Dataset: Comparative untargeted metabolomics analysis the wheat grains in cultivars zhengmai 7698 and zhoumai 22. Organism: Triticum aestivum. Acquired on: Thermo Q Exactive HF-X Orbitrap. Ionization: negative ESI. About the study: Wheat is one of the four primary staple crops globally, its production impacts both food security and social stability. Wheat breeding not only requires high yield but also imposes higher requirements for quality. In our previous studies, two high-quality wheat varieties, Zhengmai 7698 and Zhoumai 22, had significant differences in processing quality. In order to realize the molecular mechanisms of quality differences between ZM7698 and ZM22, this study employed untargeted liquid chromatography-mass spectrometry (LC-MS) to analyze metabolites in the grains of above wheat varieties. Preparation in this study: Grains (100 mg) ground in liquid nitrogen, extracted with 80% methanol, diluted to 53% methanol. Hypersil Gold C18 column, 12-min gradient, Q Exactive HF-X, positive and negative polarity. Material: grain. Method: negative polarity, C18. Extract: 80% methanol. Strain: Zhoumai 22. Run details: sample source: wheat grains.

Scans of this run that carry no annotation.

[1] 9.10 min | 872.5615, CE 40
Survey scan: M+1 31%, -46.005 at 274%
M/Z	norm. int.
214.0496	100
214.0705	84
300.9686	48
301.0150	39
214.0294	34
214.0926	23
709.9081	21
112.9852	19
213.9995	18
213.9712	18
214.1228	15
507.0492	13

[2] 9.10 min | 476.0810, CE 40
M/Z	norm. int.
78.9579	100
171.0056	32
152.9950	24
279.2328	20
96.9685	10
52.9193	6
214.0337	6

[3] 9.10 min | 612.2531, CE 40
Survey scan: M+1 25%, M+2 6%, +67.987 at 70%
M/Z	norm. int.
476.2776	100
78.9579	64
219.8336	33
279.2370	25
152.9968	18
171.0075	18
544.2742	12
300.9783	10
259.7980	8
301.0103	8
498.2632	7

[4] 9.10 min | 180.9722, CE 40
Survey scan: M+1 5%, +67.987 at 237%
M/Z	norm. int.
112.9844	100

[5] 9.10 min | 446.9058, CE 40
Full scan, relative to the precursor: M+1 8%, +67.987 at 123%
M/Z	norm. int.
174.9554	100
242.9430	43
146.9601	42
300.9905	10
310.9590	5
174.9781	5

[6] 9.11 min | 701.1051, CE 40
M/Z	norm. int.
300.9789	100
221.7613	45
293.1845	32
348.0133	32
169.9832	28
90.0900	26

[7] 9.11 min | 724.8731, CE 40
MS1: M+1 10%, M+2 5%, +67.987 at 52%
M/Z	norm. int.
300.9976	100
711.3443	36
112.9850	28
78.9585	20
152.9967	17
136.9084	16
266.8886	16

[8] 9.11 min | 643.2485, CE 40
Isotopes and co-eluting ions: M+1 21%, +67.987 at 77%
M/Z	norm. int.
507.2731	100
279.2334	96
301.0098	77
300.9680	42
332.3311	25
168.1162	23
152.9965	20
72.9124	20
174.1581	20
54.0011	19
327.0340	19
90.8939	19
175.9058	18

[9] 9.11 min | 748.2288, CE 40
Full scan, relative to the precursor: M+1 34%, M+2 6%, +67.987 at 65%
M/Z	norm. int.
216.7984	100
255.2370	47
476.2865	30
300.9941	28
78.9584	27
281.2494	23
152.9962	20
280.2398	16
279.2374	16
256.2401	15
351.9338	12
515.2428	11
371.7854	11
185.8709	10
121.8859	10

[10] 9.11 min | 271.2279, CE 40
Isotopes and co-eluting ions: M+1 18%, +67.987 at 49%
M/Z	norm. int.
271.2279	100
59.0126	72
250.9965	4
204.9902	4

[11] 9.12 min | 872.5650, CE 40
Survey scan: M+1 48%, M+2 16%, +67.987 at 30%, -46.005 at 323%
M/Z	norm. int.
300.9876	100
710.7359	31
710.6104	17
112.9844	16
65.9660	15
354.9247	13

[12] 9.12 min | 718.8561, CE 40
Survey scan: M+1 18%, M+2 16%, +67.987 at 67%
M/Z	norm. int.
300.9919	100
221.7576	42
174.9573	24
701.5921	24

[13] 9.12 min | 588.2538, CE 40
M/Z	norm. int.
112.9846	100
255.2331	90
528.3098	70
215.1905	61
452.2797	60
248.9599	45
303.2339	31
316.9483	30
520.2651	22
300.9964	18
78.9583	16
180.9743	15
224.0698	7
476.2827	7
152.9954	5
265.2361	5
208.9837	5
239.9566	4

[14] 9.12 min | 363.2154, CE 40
M/Z	norm. int.
295.2321	100
295.1826	52
158.9778	43
130.9825	20
98.9548	19
226.9660	17
345.2430	16
300.9849	12
363.2160	11
114.9878	9
249.2226	8
96.9591	8
141.1292	6
293.1846	5
227.2040	5
155.1452	4

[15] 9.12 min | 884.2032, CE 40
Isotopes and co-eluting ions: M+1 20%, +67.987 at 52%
M/Z	norm. int.
213.4342	100
213.4606	56
300.9848	46
62.4641	16
64.5099	9
88.9360	8
206.6097	7
230.6901	7
153.6263	7
73.3466	6

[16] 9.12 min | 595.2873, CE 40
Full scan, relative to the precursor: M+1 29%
M/Z	norm. int.
595.2908	100
152.9950	61
279.2328	38
78.9578	34
300.9894	34
112.9854	19
96.9692	9
241.0133	9
419.1349	7
304.2353	6
289.0523	5
223.0035	5

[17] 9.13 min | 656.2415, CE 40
M/Z	norm. int.
301.0093	100
255.2362	93
300.9675	66
452.2846	36
112.9853	36
521.7714	26
71.8796	26
173.0328	25
134.1197	25
102.8685	23
215.8348	23
62.0947	23

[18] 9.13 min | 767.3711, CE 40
M/Z	norm. int.
300.9836	100
279.2363	84
280.2388	61
221.7411	51
301.0450	28
448.1453	26
191.2308	22
191.7687	22
175.8785	21
226.8505	20
102.0008	20

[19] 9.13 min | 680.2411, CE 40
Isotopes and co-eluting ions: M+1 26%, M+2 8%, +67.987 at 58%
M/Z	norm. int.
216.9442	100
476.2813	60
78.9586	35
300.9929	31
546.8009	12

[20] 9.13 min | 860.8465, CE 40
M/Z	norm. int.
215.1045	100
78.9578	48
279.2372	21
280.2386	19
152.9958	18
281.2510	18
301.0119	17
300.9728	15
241.0147	12
282.2548	11
96.9692	10
664.3181	9
187.9932	8
355.7160	8
62.0433	8

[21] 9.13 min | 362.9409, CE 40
M/Z	norm. int.
295.2315	100
294.1826	75
158.9776	47
96.9589	45
295.1823	37
130.9826	23
215.0209	23
226.9658	17
345.2434	13
98.9555	12
114.9877	9
249.2253	8
141.1290	7
293.1837	7
300.9825	6

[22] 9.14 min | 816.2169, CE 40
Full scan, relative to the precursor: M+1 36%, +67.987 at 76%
M/Z	norm. int.
300.9907	100
221.7560	47
300.9356	28
528.6185	24
359.7177	23
287.1470	22
446.9118	22

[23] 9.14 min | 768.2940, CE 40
M/Z	norm. int.
279.2331	100
281.2487	92
218.0028	78
112.9853	24
280.2397	24
78.9583	18
301.0068	16
68.8892	13
434.0009	13
285.6926	12
570.0089	12
126.0201	12
355.2312	12
159.1886	11
246.2779	11

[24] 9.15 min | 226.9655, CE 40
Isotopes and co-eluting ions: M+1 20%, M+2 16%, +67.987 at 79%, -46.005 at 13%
M/Z	norm. int.
158.9778	100
130.9826	81
114.9875	17
142.9915	12
178.9944	10
102.9885	10
206.9894	9
86.9934	8
163.0002	8
221.7431	6
70.9981	5
218.0001	5
181.0736	5
140.9954	4
152.9962	4

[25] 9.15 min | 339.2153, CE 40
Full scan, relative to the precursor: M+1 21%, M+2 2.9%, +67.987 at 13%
M/Z	norm. int.
271.2280	100
59.0127	63
339.2157	56
108.9896	6
183.0114	4

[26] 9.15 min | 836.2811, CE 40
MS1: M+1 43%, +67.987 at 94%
M/Z	norm. int.
213.8263	100
301.0023	23
112.9856	8
487.2375	7
473.6693	6
103.9426	6
309.9202	6
131.0040	6
137.1732	6
640.6125	5
257.8873	5

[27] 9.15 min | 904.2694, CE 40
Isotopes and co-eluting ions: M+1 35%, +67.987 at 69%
M/Z	norm. int.
300.9932	100
710.3019	34
865.1976	20
647.1259	19
215.9346	17
721.2100	17
63.9218	15
544.4471	15
498.5140	15
407.4887	15

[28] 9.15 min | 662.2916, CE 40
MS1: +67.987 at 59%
M/Z	norm. int.
300.9918	100
62.5235	32
99.4274	15
165.2847	14
329.8432	13
353.3416	13
100.3886	13
101.3062	12
84.2381	12
118.4227	11

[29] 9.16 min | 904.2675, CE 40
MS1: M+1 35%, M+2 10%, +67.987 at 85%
M/Z	norm. int.
300.9943	100
710.2485	23
112.9853	22
752.0987	14
808.1730	12
104.0513	9

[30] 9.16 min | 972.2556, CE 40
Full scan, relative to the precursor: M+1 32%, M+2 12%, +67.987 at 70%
M/Z	norm. int.
300.9786	100
112.9854	23
255.2357	21
710.9081	18
189.9423	13
584.1366	12
124.1512	12
